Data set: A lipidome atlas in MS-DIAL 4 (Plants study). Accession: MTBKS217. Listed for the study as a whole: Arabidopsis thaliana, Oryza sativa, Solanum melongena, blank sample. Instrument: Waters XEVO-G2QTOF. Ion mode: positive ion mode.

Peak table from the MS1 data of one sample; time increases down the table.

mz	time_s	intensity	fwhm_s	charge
129.1025	706	1.3e3	36	-
944.9138	706	6.9e2	9	-
873.5641	706	5.3e2	2	-
427.3727	706	1.0e3	4	-
930.8870	706	7.2e2	3	-
716.5113	706	7.4e2	1	-
401.2193	706	3.0e2	2	-
1010.9370	706	1.6e3	1	-
871.5832	706	1.6e3	1	-
171.1464	706	7.5e2	3	-
1011.9751	706	6.1e2	2	-
393.2884	706	5.5e2	4	-
894.5486	706	4.9e2	7	-
748.8022	706	4.2e2	2	-
893.5633	706	3.4e2	3	-
226.1814	706	3.4e2	4	-
187.1274	706	3.4e2	2	-
1099.8030	707	5.9e2	2	-
327.0741	707	3.5e2	2	-
688.4872	707	3.4e2	2	-
1035.9638	707	3.2e2	1	-
1100.8323	707	5.8e2	3	-
1051.9934	707	4.9e2	3	-
1052.9803	707	3.6e2	2	-
171.1329	707	2.9e2	2	-
985.9349	707	5.4e2	2	-
871.5656	707	1.5e3	3	1
279.1535	707	9.5e2	3	-
1023.9362	707	5.6e2	2	-
128.1065	707	5.0e2	3	-
198.1623	707	3.9e2	3	-
309.2266	707	3.7e2	2	-
156.1173	707	3.0e2	4	-
756.5539	707	3.0e2	3	-
906.9121	708	6.1e2	2	-
393.2946	708	5.5e2	3	-
1097.8128	708	4.0e2	3	-
130.0491	708	3.8e2	2	-
450.3566	708	7.6e2	3	-
167.0316	708	6.8e2	2	-
142.1258	708	4.7e2	3	-
691.5063	708	3.3e2	3	-
156.1370	708	3.1e2	3	-
688.4989	708	3.0e2	3	-
444.3954	709	4.9e2	4	-
183.1020	709	4.6e2	3	-
118.0856	709	4.3e2	8	-
690.5139	709	4.4e2	3	-
942.9299	709	4.0e2	2	-
156.1137	709	3.7e2	7	-
128.1085	709	3.3e2	4	-
536.4304	709	6.0e2	2	-
183.1478	709	5.6e2	2	-
985.9509	710	1.5e3	7	1
942.8893	710	3.9e2	2	-
193.1487	710	3.8e2	5	-
1008.9368	710	7.4e2	1	-
185.1153	710	3.9e2	3	-
193.1431	710	5.3e2	2	-
338.3409	710	5.8e2	7	-
881.8842	711	2.0e3	5	-
190.9583	711	1.4e3	25	-
450.3478	711	8.5e2	1	-
371.3104	711	6.1e2	3	-
156.1097	711	4.6e2	5	-
758.5712	711	3.4e2	2	-
157.1348	711	3.0e2	1	-
171.1493	711	1.4e3	4	-
906.8979	711	1.3e3	3	1
184.1455	712	3.6e2	2	-
984.9489	712	2.1e3	4	-
1073.8377	712	4.0e2	2	-
428.3739	712	3.7e2	2	-
187.1262	712	3.2e2	3	-
261.1459	712	2.8e2	3	-
893.5461	712	5.8e2	1	-
241.2040	712	4.2e2	3	-
921.8876	712	2.9e2	1	-
131.0331	712	2.9e2	2	-
536.4378	712	6.2e2	6	-
107.9671	712	4.0e2	3	-
117.0892	712	3.8e2	3	-
1010.9593	712	3.6e2	2	-
195.1195	713	5.0e2	1	-
1024.9977	713	4.5e2	2	-
872.5898	713	3.6e2	4	-
139.1236	713	3.2e2	2	-
882.8860	713	8.6e2	3	1
371.3156	713	4.8e2	7	-
436.3415	713	4.6e2	3	-
102.0912	713	3.9e2	8	-
1026.9889	713	3.2e2	3	-
871.5716	713	9.3e2	8	-
419.3161	713	6.0e2	5	-
139.0422	713	5.9e2	5	-
157.0967	713	3.7e2	2	-
893.5211	713	3.4e2	2	-
171.1454	713	7.5e2	2	-
116.1067	713	2.8e2	3	-
1065.0014	714	5.6e2	5	-
690.5034	714	3.9e2	2	-
1063.9832	714	7.7e2	5	-
251.1879	714	7.6e2	5	-
172.1546	714	3.0e2	2	-
881.8875	714	1.4e3	2	-
228.1960	714	6.2e2	7	-
139.1202	714	5.5e2	2	-
195.1250	714	4.2e2	4	-
187.1298	714	3.0e2	1	-
158.1556	714	3.6e2	2	-
428.3855	714	2.9e2	3	-
234.0543	714	2.9e2	4	-
449.3468	715	7.2e2	2	-
199.1727	715	5.8e2	2	-
713.5162	715	3.4e2	1	-
338.3488	715	3.1e2	2	-
393.2845	715	4.0e2	9	-
921.9225	715	4.0e2	1	-
451.3663	715	2.9e2	3	-
1023.9647	715	2.2e3	7	1
1048.9685	715	8.6e2	2	-
449.3325	715	6.3e2	3	-
450.3626	715	4.3e2	3	-
444.4027	716	4.6e2	3	-
714.4779	716	4.4e2	2	-
163.1311	716	3.7e2	3	-
142.1210	716	3.2e2	2	-
420.3309	716	3.2e2	2	-
712.4878	716	5.4e2	11	-
504.3224	716	3.3e2	2	-
1050.9692	716	8.5e2	3	-
872.6027	716	3.8e2	2	-
125.1091	716	3.7e2	2	-
758.5677	716	2.8e2	1	-
450.3484	717	6.6e2	1	-
881.9065	717	4.0e2	2	-
1091.0131	717	3.5e2	2	-
103.1138	717	6.3e2	5	-
872.5635	717	4.8e2	4	-
714.5157	717	4.7e2	6	-
688.4816	717	4.0e2	2	-
717.4419	717	3.6e2	2	-
690.5127	717	3.6e2	4	-
420.3261	717	3.5e2	2	-
1048.9797	717	1.5e3	7	1
444.4082	717	3.4e2	5	-
1025.9615	717	3.2e2	2	-
428.3823	718	4.2e2	2	-
198.1585	718	2.8e2	2	-
279.1600	718	1.4e3	8	-
171.1488	718	1.0e3	6	-
228.1965	718	5.3e2	3	-
1139.8374	718	2.8e2	1	-
125.1065	718	4.5e2	5	-
158.1533	718	4.1e2	2	-
156.1376	718	3.5e2	6	-
450.3550	718	9.7e2	4	-
1064.0017	718	3.6e2	2	-
1049.9896	719	1.2e3	4	-
485.4378	719	3.3e2	2	-
128.1070	719	5.4e2	2	-
420.3151	719	4.3e2	2	-
251.1846	719	9.8e2	4	-
195.1220	719	5.9e2	3	-
107.9665	719	3.8e2	2	-
130.0507	719	3.2e2	3	-
171.1318	719	3.2e2	6	-
193.1439	720	5.8e2	3	-
117.0899	720	3.4e2	2	-
451.3615	720	3.3e2	4	-
198.1536	720	3.9e2	2	-
1091.0089	720	4.9e2	2	-
125.1036	720	3.0e2	2	-
338.3430	721	5.7e2	2	-
381.2925	721	4.9e2	2	-
690.5005	721	4.5e2	1	-
193.1476	721	3.5e2	2	-
157.1375	721	3.3e2	1	-
712.4974	721	4.6e2	4	-
151.0983	721	5.4e2	4	-
419.3237	721	4.0e2	3	-
359.3189	722	3.2e2	3	-
167.0344	722	6.4e2	4	-
1054.8713	722	4.6e2	2	-
1053.9080	722	3.3e2	5	-
892.5172	722	2.9e2	2	-
1049.9604	722	5.2e2	3	-
436.3378	722	3.2e2	4	-
418.2354	723	6.3e2	3	-
102.0917	723	4.5e2	2	-
195.1213	723	4.9e2	6	-
156.1124	723	2.8e2	10	-
420.3279	723	2.8e2	2	-
427.3776	723	1.4e3	24	-
988.9861	723	7.5e2	2	-
128.1109	723	3.3e2	3	-
717.4298	723	3.3e2	1	-
279.1577	724	1.3e3	8	-
419.3107	724	5.2e2	2	-
114.0869	724	2.8e2	2	-
